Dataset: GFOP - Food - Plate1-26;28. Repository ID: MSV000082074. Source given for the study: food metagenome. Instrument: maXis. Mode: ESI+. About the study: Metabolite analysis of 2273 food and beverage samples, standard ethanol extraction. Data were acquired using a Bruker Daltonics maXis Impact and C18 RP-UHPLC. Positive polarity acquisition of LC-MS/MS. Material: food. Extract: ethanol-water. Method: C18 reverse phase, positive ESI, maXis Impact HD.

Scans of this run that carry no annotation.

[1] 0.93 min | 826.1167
622.0292 100
188.0704 27
205.0970 17
623.0287 13
203.0522 8
189.0748 3
624.0337 2
206.0977 2

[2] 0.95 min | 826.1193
622.0289 100
188.0707 29
205.0972 14
623.0341 14
203.0533 5
189.0738 4
206.0994 3
644.0134 3
624.0315 3

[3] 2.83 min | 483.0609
279.0181 100
261.0076 33
297.0254 33
280.0232 16
253.0416 12
242.9985 12
235.0282 9
483.0600 5

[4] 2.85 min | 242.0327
159.0438 100
131.0492 29
225.0410 11
103.0544 11
160.0474 9
217.0188 5
207.0323 5

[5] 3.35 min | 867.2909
867.2922 100
442.1327 11
442.6323 9
624.0425 5

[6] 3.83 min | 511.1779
511.1794 100
347.0959 15
348.1049 4
264.0891 4

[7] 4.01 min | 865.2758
865.2731 100
525.1134 7
509.1501 5
721.2144 2
145.0418 2
529.1257 2
135.0446 2
526.1035 2
862.7728 2
127.0371 1

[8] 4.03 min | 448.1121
149.0235 100
279.0387 29
367.0860 20
448.1106 20
135.0440 18
237.0273 15
423.0957 13
219.0187 12
150.0263 7
261.0278 6
323.0900 6
353.1019 6
201.0078 5
297.0637 5

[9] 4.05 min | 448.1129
149.0233 100
279.0393 30
237.0271 23
135.0444 21
448.1130 17
367.0867 16
219.0164 15
423.0966 12
150.0262 10
261.0295 7
255.0386 5
353.1028 5
323.0923 5
201.0061 4

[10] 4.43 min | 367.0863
149.0236 100
237.0287 31
279.0369 30
219.0169 19
135.0440 16
158.9980 12
203.0729 11
189.0067 11
201.0076 9
150.0268 9
98.9736 6
151.0369 6
255.0408 6
157.0651 6

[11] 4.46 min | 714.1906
367.0867 100
135.0439 19
203.0702 15
233.0807 14
353.1021 14
368.0879 11
185.0593 10
335.0918 10
347.0947 9
145.0489 9
363.0615 9
151.0392 8
173.0594 8
187.0760 6

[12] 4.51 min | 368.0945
135.0439 100
237.0282 13
219.0173 13
177.0057 13
158.9962 10
203.0228 9
136.0464 8
98.9756 8
185.0128 6
161.0115 6
143.0022 6
201.0075 6
116.9874 4
179.0227 4

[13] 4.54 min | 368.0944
135.0441 100
151.0385 25
185.0592 24
237.0283 11
177.0065 10
173.0596 9
219.0172 7
98.9757 7
158.9954 7
136.0467 7
161.0119 6
247.0759 6
203.0239 6
305.0796 6

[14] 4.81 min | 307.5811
135.0441 100
237.0266 30
219.0160 16
98.9755 15
199.9984 15
218.0122 15
246.0033 13
110.9759 12
128.9866 11
201.0068 10
227.9960 8
209.9844 8
189.0085 7
129.0657 7

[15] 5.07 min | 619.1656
540.0067 100
477.9890 40
558.0150 34
475.9951 20
393.9713 19
455.9872 16
415.9711 11
413.9780 11
135.0445 10
331.9519 9
541.0109 8
457.9839 6
351.9609 4
203.0727 4

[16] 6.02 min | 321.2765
209.1515 100
321.2718 10
210.1528 10
139.0715 4
209.1100 4
171.1105 3
127.0675 3

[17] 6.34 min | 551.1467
135.0436 100
215.0473 21
173.0599 17
307.0494 15
313.0727 14
331.0859 13
136.0482 12
279.0556 11
168.0436 11
242.0701 10
267.0551 10
224.0583 10
161.0612 10
145.0176 9

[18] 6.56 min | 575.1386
135.0442 100
445.0799 15
295.0517 12
427.0706 11
136.0460 8
397.0582 7
277.0391 7
243.0178 6
446.0818 6
203.0665 6
371.0500 5
409.0571 5
265.0388 4
271.0153 4

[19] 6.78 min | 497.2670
457.2326 100
473.1995 59
337.2712 37
474.2017 21
458.2377 16
337.2067 14
455.1931 13
439.2263 12
195.0049 10
338.2777 10
120.9672 8
377.2644 7
246.9918 6
172.9513 5

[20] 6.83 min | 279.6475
184.0736 100
104.1068 37
216.9782 35
198.9678 27
124.9994 24
190.9641 22
131.0018 21
180.9579 18
228.9765 16
136.9297 14
112.9900 13
133.0656 13
154.9422 12
149.0131 12

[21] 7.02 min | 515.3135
459.2478 100
104.1070 49
313.2733 23
146.9820 19
460.2510 18
478.3306 10
515.3156 8
184.0722 8
485.7809 5
479.3324 5
86.0967 4
314.2776 4
478.2603 4
449.2114 3

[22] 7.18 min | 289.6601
184.0732 100
256.0020 46
214.9416 45
104.1068 39
240.0985 34
198.9674 25
125.0039 23
131.0004 23
112.9905 22
216.9794 19
274.0121 17
232.9532 15
139.0294 14
252.9567 14

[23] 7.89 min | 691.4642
184.0733 100
691.4629 14
185.0778 10
549.4896 4

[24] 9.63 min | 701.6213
384.3264 100
184.0738 89
401.3534 48
385.3286 34
665.5948 27
666.6018 13
402.3549 13
600.5082 12
355.2969 11
601.5140 7
603.5385 6
185.0746 6
698.4696 6
367.3027 6

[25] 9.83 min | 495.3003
495.2985 100
270.3156 7

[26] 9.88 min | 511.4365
508.5827 100
509.5849 49
511.4379 23
135.1151 7
419.3883 6
494.4630 6
121.1043 5
391.3948 4

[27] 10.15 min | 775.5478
184.0736 100
597.4855 31
721.4774 29
146.9815 28
575.5012 16
115.0756 6
505.3298 4
447.2967 4
185.0782 4
117.0921 4
465.2427 3
722.4791 3
598.4932 3
737.5105 3

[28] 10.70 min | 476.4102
167.0701 100
431.3517 86
432.3546 34
151.0754 23
207.1001 21
165.0561 20
168.0748 12
193.0840 12
165.0887 11
235.1318 10
179.0710 8
179.1066 7
221.1175 7
203.1041 7

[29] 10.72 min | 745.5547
601.5099 100
603.5343 48
600.5067 41
602.5140 20
604.5376 17
599.5029 11
265.2512 6
263.2371 6
264.2402 5
339.2863 5
338.2775 4
605.5422 4
307.2825 4
308.2922 4

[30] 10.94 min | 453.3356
187.0356 100
453.3310 22
